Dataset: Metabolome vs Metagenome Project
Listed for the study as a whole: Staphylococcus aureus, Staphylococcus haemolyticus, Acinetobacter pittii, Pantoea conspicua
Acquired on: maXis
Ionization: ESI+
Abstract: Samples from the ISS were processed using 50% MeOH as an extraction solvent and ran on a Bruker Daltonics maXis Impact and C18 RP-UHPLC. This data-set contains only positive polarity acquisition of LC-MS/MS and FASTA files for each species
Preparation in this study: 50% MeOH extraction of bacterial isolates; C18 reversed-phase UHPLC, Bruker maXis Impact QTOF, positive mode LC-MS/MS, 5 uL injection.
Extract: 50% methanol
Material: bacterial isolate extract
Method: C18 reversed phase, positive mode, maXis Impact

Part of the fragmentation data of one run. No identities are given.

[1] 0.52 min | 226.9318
strong (>30%): 209.1099 181.0820 154.0590 125.0589 116.0604 84.0355
medium (5-30%): 183.1306 183.0975 182.1248 182.0303 181.1145 166.0910 156.0723 155.1150 153.0892 138.0408 129.0901 128.0564 127.0739 124.0710 121.9800 120.0706 118.0529 114.0471 113.0246 112.0668 111.0475 110.0860 110.0595 103.0448 99.0814 98.0474 95.0607 91.0450 85.0427 82.0607

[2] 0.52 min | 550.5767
strong (>30%): 308.0939 286.1144 244.1093 229.0985 197.0714 189.1064 189.0712 187.0899 173.0754 129.0888 126.0800 120.0696
medium (5-30%): 386.1241 276.0833 262.0880 255.0779 253.0870 240.1114 235.0854 230.1010 215.0508 201.1053 199.0563 195.0930 183.0593 181.0823 177.0742 175.0985 173.1173 166.0692 145.0857 144.0506 138.0458 127.0740 126.0456 86.0893

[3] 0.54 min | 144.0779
strong (>30%): 113.0094 112.0014 85.0491 84.0662
medium (5-30%): 134.0371 128.0091 126.0153 115.8613 115.0198 114.0162 113.9975 112.0925 107.0285 104.0491 103.0357 82.0482 81.0537 77.9942

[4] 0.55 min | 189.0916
strong (>30%): 112.0561
medium (5-30%): 160.0474 130.0614 113.0581 94.0488 84.0655
weak (<5%): 126.0708 103.0368

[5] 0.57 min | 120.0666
strong (>30%): 103.0412 91.0421
medium (5-30%): 120.0653 118.0702 118.0509 105.0536 104.0407 102.0325 77.0298
weak (<5%): 96.0349

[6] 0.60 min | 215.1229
strong (>30%): 191.1046 165.0849 159.0777 136.0880 127.0765 125.0611 116.0618 114.0455 102.0458 86.0910 84.0736 82.0578
medium (5-30%): 198.0607 172.0869 156.0197 155.0008 153.0911 143.0528 135.0811 129.0896 128.0605 126.0869 126.0452 123.0796 123.0622 118.0567 117.0686 116.0865 113.0249 110.0600 109.0702 97.0669 94.0241 84.9516 83.0633 45.0159

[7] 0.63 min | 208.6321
strong (>30%): 129.0936 84.0738
medium (5-30%): 207.0929 193.0623 189.0415 179.1026 168.0652 167.0573 161.0940 154.0632 153.0771 151.0732 151.0376 149.0974 148.9924 147.0528 144.0693 139.0751 137.0396 136.0965 136.0651 131.1027 130.0780 122.0770 120.0699 112.0672 111.0642 108.0727 103.0440 102.9411 95.0444 85.0774 83.0317 82.0564 68.0986 48.9966

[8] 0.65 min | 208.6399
strong (>30%): 129.0970 120.0779 84.0767
medium (5-30%): 207.1102 197.1595 191.1087 187.1020 173.0839 169.0940 169.0697 167.0609 164.1249 154.0684 152.0689 149.1010 146.0583 145.0710 141.1034 139.0816 137.0667 133.9852 130.1004 130.0808 127.0829 124.0720 122.0780 114.0856 112.0726 111.0867 109.0701 108.0738 105.0275 104.0429 95.0553 84.0984 82.0035

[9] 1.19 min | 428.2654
strong (>30%): 144.0809
medium (5-30%): 268.1657 226.1555 209.1288 171.0770 145.0836
weak (<5%): 161.1086

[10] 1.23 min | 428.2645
strong (>30%): 144.0808
medium (5-30%): 268.1650 226.1571 209.1286 171.0763 161.1076 145.0844
weak (<5%): 226.1919 210.1318

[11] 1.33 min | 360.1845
strong (>30%): 194.0815 137.0232
medium (5-30%): 302.1691 285.1452 282.1781 219.0803 211.1079 195.0852 184.0964 171.0761 144.0802 138.0260 129.1013
weak (<5%): 245.1117 166.0893 166.0572 146.1642 120.0816 113.0319 112.1121 86.0960

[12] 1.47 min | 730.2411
strong (>30%): 178.0726
medium (5-30%): 730.2379 343.1141 327.1197 325.1020 297.1104 259.0915 179.0744 120.0451
weak (<5%): 712.2264 388.1314 277.1082 244.1268 186.0786 171.1129 148.0394
